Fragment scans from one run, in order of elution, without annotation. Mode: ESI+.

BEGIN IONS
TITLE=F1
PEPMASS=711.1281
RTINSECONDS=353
121.029 49
385.277 47
711.128 999
END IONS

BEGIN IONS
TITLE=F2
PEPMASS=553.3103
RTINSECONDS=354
251.046 145
307.111 528
308.112 95
363.173 999
364.177 217
365.177 34
381.192 38
419.236 224
420.230 64
475.302 57
476.302 40
550.627 46
END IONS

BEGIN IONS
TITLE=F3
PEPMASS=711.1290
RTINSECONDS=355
413.269 43
711.129 999
END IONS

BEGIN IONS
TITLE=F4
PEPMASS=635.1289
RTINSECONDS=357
287.014 20
304.264 20
337.109 22
353.269 83
354.268 22
357.065 39
358.068 19
633.171 46
633.455 63
635.133 999
END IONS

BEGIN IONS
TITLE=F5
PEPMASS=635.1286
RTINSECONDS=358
107.970 28
132.103 17
209.079 19
300.071 15
353.271 50
354.265 17
355.075 20
356.064 21
357.069 25
358.069 20
633.155 22
633.458 67
635.129 999
END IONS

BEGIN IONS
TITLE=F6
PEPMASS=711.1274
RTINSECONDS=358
212.988 19
286.004 19
361.030 27
711.126 999
END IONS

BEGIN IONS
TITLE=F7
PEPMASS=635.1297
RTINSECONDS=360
132.103 37
353.270 66
354.265 47
633.145 84
633.453 134
635.127 999
END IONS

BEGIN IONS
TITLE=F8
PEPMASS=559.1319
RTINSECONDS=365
223.066 93
224.068 26
225.059 59
285.009 27
286.007 30
287.010 33
299.064 45
301.061 100
310.121 24
356.070 40
357.066 70
359.062 22
365.192 27
559.131 999
END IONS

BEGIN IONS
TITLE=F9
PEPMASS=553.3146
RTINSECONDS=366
223.065 916
225.044 558
226.048 127
281.052 129
285.010 514
299.061 795
300.061 208
307.110 336
355.071 999
356.072 315
357.069 148
363.172 613
371.104 175
419.236 155
END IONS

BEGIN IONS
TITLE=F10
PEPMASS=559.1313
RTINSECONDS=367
223.065 66
224.066 29
225.060 39
226.042 32
227.041 45
285.010 32
287.009 50
299.064 46
300.065 26
301.061 80
356.073 33
357.068 82
358.069 35
559.132 999
END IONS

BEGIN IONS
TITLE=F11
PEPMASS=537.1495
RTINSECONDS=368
223.064 699
224.064 148
225.046 407
285.010 690
286.011 149
287.009 113
299.063 562
300.063 228
301.062 123
355.070 999
356.071 364
357.072 185
363.172 161
371.102 151
END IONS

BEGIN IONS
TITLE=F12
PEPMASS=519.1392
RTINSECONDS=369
73.047 80
147.065 94
149.045 282
150.045 85
167.057 427
239.096 75
281.053 125
283.031 72
299.064 999
300.063 365
301.059 175
344.977 347
345.983 85
359.025 94
END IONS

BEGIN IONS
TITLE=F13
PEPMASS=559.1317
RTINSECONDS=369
223.065 71
224.066 43
225.059 57
227.041 37
285.012 45
287.008 47
299.063 56
300.064 53
301.060 76
355.070 29
356.070 29
357.070 88
358.068 31
559.133 999
END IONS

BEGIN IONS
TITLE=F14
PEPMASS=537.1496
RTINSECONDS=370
73.048 137
223.064 672
224.065 159
225.044 421
267.000 127
281.053 104
285.010 671
286.011 185
299.062 651
300.062 197
355.071 999
356.071 368
357.069 217
371.103 164
END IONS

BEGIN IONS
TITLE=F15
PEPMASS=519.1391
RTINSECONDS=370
73.048 74
147.067 62
149.045 235
167.056 355
239.095 127
281.052 110
283.030 70
299.062 999
300.063 288
301.059 145
344.976 231
345.978 98
359.027 100
415.036 123
END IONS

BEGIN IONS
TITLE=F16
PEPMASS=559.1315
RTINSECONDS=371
223.063 95
224.065 55
225.047 64
226.046 34
227.043 36
285.014 35
287.008 57
299.064 68
300.062 50
301.061 92
356.074 42
357.070 134
358.073 48
559.132 999
END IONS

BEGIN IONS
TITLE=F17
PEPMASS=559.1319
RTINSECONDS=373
223.064 86
224.065 41
225.044 84
227.041 49
285.011 45
287.010 64
299.063 81
300.064 47
301.062 67
355.071 45
356.071 35
357.068 105
358.070 37
559.131 999
END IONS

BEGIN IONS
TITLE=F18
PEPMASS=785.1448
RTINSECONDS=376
184.075 49
209.076 27
224.070 32
355.072 43
359.046 34
419.004 37
559.132 37
783.170 38
785.145 999
END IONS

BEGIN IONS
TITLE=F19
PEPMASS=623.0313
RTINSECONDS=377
331.952 63
351.961 63
393.971 167
395.966 54
413.977 124
415.973 127
455.989 115
457.983 51
475.993 162
477.990 303
540.006 722
541.009 112
558.017 275
623.032 999
END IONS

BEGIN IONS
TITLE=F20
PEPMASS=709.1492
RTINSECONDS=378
223.065 30
224.064 23
225.058 28
299.063 43
300.061 20
301.061 41
337.107 27
355.068 80
356.070 38
357.069 83
361.037 32
431.090 23
707.173 28
709.147 999
END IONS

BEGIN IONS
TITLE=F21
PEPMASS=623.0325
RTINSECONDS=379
289.945 54
331.955 83
393.971 161
413.977 124
415.973 108
455.986 169
457.983 45
475.994 186
477.989 298
540.005 827
541.009 111
558.017 330
559.019 59
623.032 999
END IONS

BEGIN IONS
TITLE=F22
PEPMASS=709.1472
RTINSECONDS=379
223.068 21
224.061 16
225.041 22
225.066 22
285.009 16
299.063 45
301.055 18
355.069 48
356.071 27
357.066 75
358.069 27
361.028 29
431.084 20
709.148 999
END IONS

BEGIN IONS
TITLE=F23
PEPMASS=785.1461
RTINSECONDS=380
170.127 14
184.070 16
223.067 17
225.043 17
299.075 14
344.977 18
355.067 22
357.070 35
359.036 56
361.028 47
363.169 17
417.035 16
769.146 14
785.147 999
END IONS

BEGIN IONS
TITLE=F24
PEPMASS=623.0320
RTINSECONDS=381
289.944 39
331.954 70
351.961 55
393.972 148
413.978 77
415.974 98
455.987 137
457.980 67
475.996 159
477.989 302
540.005 786
541.006 87
558.016 280
623.031 999
END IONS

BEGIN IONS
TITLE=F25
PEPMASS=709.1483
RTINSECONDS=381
107.968 32
223.063 34
225.049 25
337.104 25
355.076 30
356.073 51
357.069 76
360.033 36
430.096 24
431.098 25
705.522 23
706.509 23
707.178 29
709.150 999
END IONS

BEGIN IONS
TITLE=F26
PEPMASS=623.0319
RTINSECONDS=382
289.943 72
331.955 92
351.961 87
393.971 184
413.979 120
415.972 149
455.988 178
457.983 65
475.993 213
477.990 367
540.006 939
541.009 108
558.017 328
623.033 999
END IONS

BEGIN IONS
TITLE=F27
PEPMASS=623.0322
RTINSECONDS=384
289.942 69
331.956 75
351.961 56
393.970 175
413.978 113
415.975 113
455.985 160
457.983 46
475.993 224
477.990 371
540.005 834
541.007 92
558.016 334
623.031 999
END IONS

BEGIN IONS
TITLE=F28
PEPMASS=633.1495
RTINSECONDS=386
223.065 112
224.063 49
225.064 71
285.010 78
287.011 45
299.065 53
300.062 47
301.064 88
355.069 60
356.072 89
357.068 178
358.070 56
361.023 44
633.150 999
END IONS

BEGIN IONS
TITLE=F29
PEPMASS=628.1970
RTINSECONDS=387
223.065 598
224.064 130
225.044 260
281.050 107
285.011 395
286.010 134
299.062 580
300.065 154
355.071 999
356.071 479
357.069 258
359.031 271
360.030 115
371.103 236
END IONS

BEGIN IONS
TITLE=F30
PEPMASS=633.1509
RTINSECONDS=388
223.065 114
224.065 48
225.059 71
285.012 65
287.009 73
299.062 78
300.064 54
301.059 102
355.072 106
356.072 104
357.069 230
358.069 48
361.026 61
633.150 999
END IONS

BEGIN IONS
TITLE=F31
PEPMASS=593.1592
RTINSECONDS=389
73.048 241
91.059 133
149.044 157
167.057 278
239.097 416
285.011 814
286.008 286
299.062 560
300.064 187
303.021 132
355.071 999
356.070 277
357.068 174
418.993 132
END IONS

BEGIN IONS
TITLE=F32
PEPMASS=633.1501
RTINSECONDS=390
223.064 103
224.066 56
225.061 90
285.011 60
287.008 81
299.063 91
300.064 59
301.060 93
355.071 98
356.072 86
357.069 222
358.071 58
361.028 57
633.149 999
END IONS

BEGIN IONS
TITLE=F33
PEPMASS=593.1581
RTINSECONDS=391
73.049 183
149.046 227
167.057 320
239.095 502
285.011 819
286.012 212
299.063 659
300.064 204
303.020 121
344.975 118
355.070 999
356.070 315
357.069 218
418.998 193
END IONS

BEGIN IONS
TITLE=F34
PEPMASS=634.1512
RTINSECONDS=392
223.065 62
224.066 36
225.060 54
285.012 37
287.010 40
299.064 35
300.063 46
301.061 67
355.070 41
356.073 88
357.068 122
358.068 108
361.026 47
634.152 999
END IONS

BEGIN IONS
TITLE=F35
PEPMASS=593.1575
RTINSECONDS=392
73.048 221
149.045 231
167.057 323
221.087 240
239.096 702
285.012 778
286.011 225
299.062 744
300.064 225
344.977 196
355.071 999
356.070 428
357.071 250
418.995 238
END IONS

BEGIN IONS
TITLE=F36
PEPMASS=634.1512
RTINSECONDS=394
223.064 69
224.065 74
225.060 69
287.009 59
299.064 53
300.063 60
301.061 72
355.073 47
356.074 73
357.069 140
358.069 130
361.027 54
373.100 50
634.152 999
END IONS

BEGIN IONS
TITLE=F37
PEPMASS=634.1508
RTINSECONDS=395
223.064 77
224.065 51
225.063 73
287.008 48
288.010 43
299.061 48
300.064 48
301.060 82
302.060 47
355.068 51
356.071 70
357.069 113
358.069 101
634.152 999
END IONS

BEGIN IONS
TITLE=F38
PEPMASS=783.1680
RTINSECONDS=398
223.066 38
224.063 41
225.061 27
286.011 31
299.063 47
301.062 51
355.069 108
356.072 67
357.068 101
358.070 30
361.028 30
429.088 45
431.084 30
783.167 999
END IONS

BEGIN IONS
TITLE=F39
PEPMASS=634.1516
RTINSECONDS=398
74.051 83
195.089 119
223.062 127
225.061 128
285.010 87
286.011 108
287.008 96
299.067 104
356.077 88
357.071 112
358.069 115
441.149 91
488.423 77
634.148 999
END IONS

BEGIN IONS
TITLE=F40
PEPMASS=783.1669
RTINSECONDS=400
223.063 56
224.063 34
225.068 33
285.015 33
299.065 71
300.062 37
355.069 90
356.073 78
357.069 99
361.025 34
429.092 41
431.089 32
551.328 35
783.166 999
END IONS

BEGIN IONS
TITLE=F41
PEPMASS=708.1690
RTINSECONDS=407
223.063 62
224.065 46
225.062 58
299.062 59
300.067 40
301.061 72
355.070 47
356.069 88
357.067 138
358.070 88
360.031 43
361.029 64
373.101 39
708.169 999
END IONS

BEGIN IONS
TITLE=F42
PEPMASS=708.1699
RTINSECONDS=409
223.064 64
225.058 45
285.011 44
287.007 43
299.063 64
300.064 56
301.059 64
355.071 56
356.072 76
357.068 118
358.069 91
361.028 73
373.096 44
708.169 999
END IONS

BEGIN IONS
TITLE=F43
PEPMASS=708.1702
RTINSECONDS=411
223.065 49
224.065 43
225.060 43
299.064 55
300.064 51
301.061 61
355.071 63
356.072 80
357.068 112
358.070 80
361.028 53
362.028 34
431.087 37
708.169 999
END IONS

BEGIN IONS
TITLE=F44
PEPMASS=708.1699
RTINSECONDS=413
223.066 44
224.066 49
225.061 65
287.008 47
300.062 56
301.061 73
355.072 65
356.070 71
357.068 133
358.070 75
359.069 45
361.028 68
362.029 43
708.169 999
END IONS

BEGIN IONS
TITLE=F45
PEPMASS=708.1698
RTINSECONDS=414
223.063 47
224.065 44
225.063 41
286.011 44
299.065 67
300.065 63
301.063 65
355.073 84
356.073 83
357.069 139
358.070 101
360.030 56
361.027 58
708.169 999
END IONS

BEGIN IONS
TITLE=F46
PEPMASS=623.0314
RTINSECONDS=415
329.958 44
331.953 62
351.961 66
373.969 37
393.969 126
413.977 91
415.970 85
455.987 123
475.994 190
477.989 350
540.006 795
541.008 91
558.016 293
623.032 999
END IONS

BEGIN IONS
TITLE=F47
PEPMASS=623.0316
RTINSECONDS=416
289.944 67
331.955 75
351.961 94
393.970 170
413.976 128
415.974 117
455.988 136
457.984 52
475.995 190
477.989 347
540.007 887
541.008 91
558.017 331
623.032 999
END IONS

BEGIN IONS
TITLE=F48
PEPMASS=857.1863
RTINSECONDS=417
195.086 40
223.065 91
225.060 56
299.064 79
300.066 53
301.056 38
355.072 150
356.070 65
357.068 133
360.028 42
361.026 35
431.088 47
432.091 40
857.186 999
END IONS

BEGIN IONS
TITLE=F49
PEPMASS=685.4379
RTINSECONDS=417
167.057 99
223.064 194
225.046 115
285.009 160
299.063 203
355.070 443
356.073 99
357.069 83
359.031 335
360.030 92
371.103 157
429.090 145
445.118 93
685.438 999
END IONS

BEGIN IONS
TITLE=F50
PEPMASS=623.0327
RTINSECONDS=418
289.946 51
331.955 63
351.961 64
393.971 182
413.977 100
415.973 83
455.986 132
457.979 63
475.994 128
477.988 339
540.004 776
541.008 81
558.017 304
623.032 999
END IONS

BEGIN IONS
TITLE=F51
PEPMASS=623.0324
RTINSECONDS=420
289.943 52
331.955 76
351.960 63
353.956 45
393.971 190
413.979 125
415.972 89
455.987 153
475.994 162
477.989 295
540.006 828
541.009 90
558.016 350
623.032 999
END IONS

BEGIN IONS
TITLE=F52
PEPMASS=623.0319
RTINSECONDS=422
289.943 51
331.954 75
351.956 46
353.956 44
393.969 155
413.976 141
415.973 98
455.988 121
475.993 154
477.990 323
540.007 799
541.011 67
558.016 297
623.032 999
END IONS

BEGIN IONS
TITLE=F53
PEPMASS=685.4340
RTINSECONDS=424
223.065 28
225.055 19
237.080 41
282.281 45
285.013 35
299.060 30
355.070 145
357.070 27
359.030 26
371.104 18
373.098 18
430.086 20
683.407 19
685.437 999
END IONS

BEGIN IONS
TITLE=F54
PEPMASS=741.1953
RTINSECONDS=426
149.045 247
167.056 349
225.044 191
239.096 377
281.052 128
299.063 999
300.064 291
301.061 139
344.978 179
355.070 187
359.030 627
360.029 158
415.036 291
429.089 120
END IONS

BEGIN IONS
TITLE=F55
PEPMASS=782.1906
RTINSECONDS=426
223.064 75
224.065 77
299.063 90
301.060 92
355.071 160
356.072 161
357.069 176
358.069 143
359.028 75
359.066 81
360.028 71
361.030 97
373.099 71
782.188 999
END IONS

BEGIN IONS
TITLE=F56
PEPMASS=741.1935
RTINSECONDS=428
149.046 284
167.056 376
225.044 229
239.095 373
281.052 140
299.062 999
300.063 269
301.060 160
344.978 138
355.070 186
359.028 533
360.030 182
415.036 236
429.090 111
END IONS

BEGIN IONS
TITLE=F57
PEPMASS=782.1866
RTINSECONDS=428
223.065 116
285.010 81
299.064 125
300.063 106
301.059 107
355.070 183
356.072 160
357.068 259
358.068 131
359.031 68
360.032 83
361.026 100
373.099 100
782.188 999
END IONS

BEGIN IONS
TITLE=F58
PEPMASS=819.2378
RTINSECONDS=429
167.056 191
223.064 318
239.096 153
285.009 185
299.062 711
355.070 999
356.071 424
357.067 154
359.029 538
360.028 175
371.102 408
415.037 150
429.088 377
430.089 135
END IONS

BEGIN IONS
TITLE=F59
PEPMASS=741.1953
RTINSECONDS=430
149.046 247
167.056 383
225.043 207
239.095 270
281.052 139
285.011 110
299.062 999
300.063 276
301.059 149
344.976 157
355.071 208
359.030 561
360.029 181
415.036 251
END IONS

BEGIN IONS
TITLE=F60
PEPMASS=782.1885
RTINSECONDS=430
223.064 102
225.061 68
299.064 99
300.064 76
301.060 122
355.072 137
356.072 173
357.069 272
358.068 118
360.032 78
361.027 117
372.102 63
373.099 77
782.188 999
END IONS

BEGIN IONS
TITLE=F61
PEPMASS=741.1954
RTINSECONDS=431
149.045 295
167.056 360
225.043 205
239.096 334
281.051 191
299.063 999
300.063 289
301.061 151
344.978 155
355.071 219
359.029 564
360.031 191
415.038 272
429.090 127
END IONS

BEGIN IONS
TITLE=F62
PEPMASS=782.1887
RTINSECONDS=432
223.064 81
285.012 54
299.064 103
300.064 75
301.061 93
355.071 154
356.071 162
357.069 244
358.069 105
359.029 65
360.030 68
361.027 84
373.100 63
782.188 999
END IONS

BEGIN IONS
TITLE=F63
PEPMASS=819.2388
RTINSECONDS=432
167.056 199
223.064 317
239.096 133
285.011 219
299.062 645
355.071 999
356.071 316
357.069 191
359.030 534
360.029 167
371.102 300
415.038 147
429.089 295
430.089 140
END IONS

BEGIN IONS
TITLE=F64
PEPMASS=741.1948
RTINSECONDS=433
149.045 306
167.056 390
225.044 248
239.096 361
281.052 162
299.063 999
300.063 273
301.061 160
344.976 169
355.071 198
359.029 564
360.030 176
361.026 119
415.037 259
END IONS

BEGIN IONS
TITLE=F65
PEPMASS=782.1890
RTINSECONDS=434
223.064 86
225.060 62
299.063 112
300.065 82
301.060 108
355.070 164
356.071 174
357.067 210
358.070 128
359.029 55
360.028 69
361.026 98
373.098 71
782.188 999
END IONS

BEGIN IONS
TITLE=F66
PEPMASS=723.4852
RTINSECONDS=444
439.202 69
495.264 368
496.270 44
551.330 412
552.334 102
587.552 34
607.393 322
608.397 150
663.456 141
664.453 98
685.439 999
686.439 376
687.445 59
721.185 51
END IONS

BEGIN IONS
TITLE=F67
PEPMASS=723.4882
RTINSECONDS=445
439.203 28
495.269 174
496.273 67
551.330 364
552.330 78
553.332 31
607.389 346
608.398 138
663.454 179
664.452 111
685.436 999
686.440 318
687.441 50
721.185 69
END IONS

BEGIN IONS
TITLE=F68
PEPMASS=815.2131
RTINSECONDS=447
149.048 202
167.056 301
225.044 218
239.095 536
281.052 128
285.009 277
299.062 749
300.061 211
301.065 114
355.071 999
356.073 307
357.067 130
359.032 251
415.040 130
END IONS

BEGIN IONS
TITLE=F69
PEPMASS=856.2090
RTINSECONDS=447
223.064 278
299.065 322
301.060 266
355.070 737
356.070 618
357.069 817
358.069 398
359.028 293
360.029 243
361.026 306
371.101 300
372.100 294
373.100 394
856.209 999
END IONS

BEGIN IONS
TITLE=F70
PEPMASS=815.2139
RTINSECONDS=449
149.046 222
167.056 222
225.043 206
239.096 575
281.053 116
285.008 323
299.063 691
300.064 269
344.976 120
355.071 999
356.071 371
357.070 155
359.029 370
415.037 209
END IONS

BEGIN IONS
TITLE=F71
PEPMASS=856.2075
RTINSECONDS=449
223.064 218
299.064 379
300.063 232
301.059 210
355.071 590
356.072 545
357.069 818
358.069 393
359.028 245
360.030 212
361.028 280
371.105 222
373.100 301
856.209 999
END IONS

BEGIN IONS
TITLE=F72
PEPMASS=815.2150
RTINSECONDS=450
149.045 192
167.056 300
225.043 244
239.095 513
281.053 120
285.010 261
299.062 794
300.062 284
301.061 125
355.070 999
356.070 331
357.068 201
359.028 322
415.034 235
END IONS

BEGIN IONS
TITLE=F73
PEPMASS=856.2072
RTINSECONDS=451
223.064 205
299.064 384
300.064 205
301.061 260
355.071 621
356.072 591
357.068 733
358.070 320
359.030 216
360.031 216
361.028 344
371.102 219
373.100 347
856.206 999
END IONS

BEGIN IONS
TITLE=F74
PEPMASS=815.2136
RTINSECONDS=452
149.045 177
167.055 262
221.085 113
225.043 249
239.096 581
240.094 112
285.009 188
299.062 641
300.064 210
355.071 999
356.071 373
357.069 186
359.029 252
415.038 206
END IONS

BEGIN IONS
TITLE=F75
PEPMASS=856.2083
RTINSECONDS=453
223.064 229
299.064 294
300.064 228
301.061 234
355.072 566
356.072 557
357.069 699
358.069 337
359.030 224
360.030 194
361.027 295
371.102 228
373.101 287
856.208 999
END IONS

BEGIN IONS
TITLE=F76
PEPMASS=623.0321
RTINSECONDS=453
289.943 41
331.956 94
351.961 72
353.956 47
393.971 155
413.980 97
415.971 108
455.991 206
475.995 136
477.989 334
540.006 783
541.011 97
558.016 288
623.034 999
END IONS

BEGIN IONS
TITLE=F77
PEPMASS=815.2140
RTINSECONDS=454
149.046 147
167.057 250
221.086 135
225.044 214
239.096 537
285.011 247
299.062 705
300.063 213
301.061 131
355.071 999
356.071 347
357.069 180
359.029 300
415.038 201
END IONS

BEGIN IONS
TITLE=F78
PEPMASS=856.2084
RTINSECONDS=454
223.064 208
299.064 292
300.063 181
301.060 203
355.071 525
356.071 476
357.069 661
358.068 300
359.029 196
361.028 268
371.102 184
373.099 272
431.088 186
856.207 999
END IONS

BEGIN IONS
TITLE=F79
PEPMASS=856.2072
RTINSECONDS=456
223.065 346
299.063 390
300.064 298
301.061 295
355.071 763
356.072 676
357.069 885
358.070 434
359.030 311
360.030 254
361.027 333
371.102 237
373.099 305
856.207 999
END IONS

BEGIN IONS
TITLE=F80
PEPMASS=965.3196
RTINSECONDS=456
86.098 185
132.103 999
133.106 108
136.076 34
299.060 40
355.070 63
359.027 20
371.100 48
END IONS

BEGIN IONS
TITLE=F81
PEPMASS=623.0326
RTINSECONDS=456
291.941 77
331.953 98
351.960 79
353.957 60
393.970 183
413.977 120
415.974 139
455.988 182
475.992 209
477.989 246
540.004 791
541.006 108
558.017 347
623.032 999
END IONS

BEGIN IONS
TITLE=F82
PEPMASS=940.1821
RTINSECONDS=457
106.068 45
284.821 30
855.205 999
856.210 855
857.205 681
858.204 459
859.214 129
860.192 65
END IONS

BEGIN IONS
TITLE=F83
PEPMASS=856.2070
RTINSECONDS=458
223.065 246
299.062 396
300.064 242
301.059 252
355.070 622
356.071 637
357.068 792
358.069 353
359.030 252
361.027 279
371.102 228
372.102 213
373.098 328
856.206 999
END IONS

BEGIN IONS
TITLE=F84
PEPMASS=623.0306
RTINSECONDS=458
351.961 48
353.956 41
393.971 94
413.973 46
415.972 82
455.993 90
457.983 72
475.991 170
477.989 251
540.005 701
541.012 101
558.015 274
559.016 45
623.031 999
END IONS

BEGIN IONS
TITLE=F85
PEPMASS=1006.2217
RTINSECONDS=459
298.086 35
299.068 51
300.063 41
301.061 58
355.070 73
356.073 46
357.071 87
373.104 45
429.090 82
430.090 46
431.103 44
445.120 40
857.210 35
1006.221 999
END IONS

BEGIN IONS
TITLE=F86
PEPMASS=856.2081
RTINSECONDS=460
223.064 243
299.065 391
300.063 242
301.061 234
355.071 689
356.072 592
357.069 752
358.069 344
359.029 255
360.031 230
361.027 248
372.103 206
373.098 311
856.208 999
END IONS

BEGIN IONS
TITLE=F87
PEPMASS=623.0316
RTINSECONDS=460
331.953 58
351.960 67
393.972 132
395.968 43
413.976 111
415.970 80
455.989 141
475.991 155
477.988 263
540.006 763
541.022 64
558.015 251
559.016 64
623.033 999
END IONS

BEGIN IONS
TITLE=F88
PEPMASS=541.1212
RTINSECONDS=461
123.085 38
167.055 104
281.056 35
282.282 38
283.283 78
299.067 127
300.057 45
300.298 37
301.064 106
303.057 50
322.915 37
497.275 40
539.468 36
541.119 999
END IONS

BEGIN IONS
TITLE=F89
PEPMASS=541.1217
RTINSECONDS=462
149.046 69
167.057 50
225.061 23
282.281 65
283.054 30
283.286 32
299.063 56
300.061 27
301.060 78
346.971 32
417.034 81
418.037 23
497.288 23
541.120 999
END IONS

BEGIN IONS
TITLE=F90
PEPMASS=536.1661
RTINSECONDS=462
149.046 284
167.056 356
225.047 121
281.052 182
281.292 95
282.283 313
299.062 999
300.062 387
344.980 149
345.979 122
359.030 124
363.176 91
415.036 296
416.038 171
END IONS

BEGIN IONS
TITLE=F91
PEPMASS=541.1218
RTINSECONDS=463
149.046 32
167.054 68
169.055 56
282.282 55
283.283 69
299.062 81
300.062 58
301.063 79
302.060 65
346.973 35
361.033 43
417.038 50
419.029 32
541.122 999
END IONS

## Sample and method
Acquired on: impact HD
Study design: Stability test of a mixture of 33 dietary reference standards analysed by LC-MS/MS in positive mode. Runs include standard mixture samples, blanks, internal standard and QC runs.
Run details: run type: standard
Title: Mixture of 33 substrates commonly found in diet - Stability test
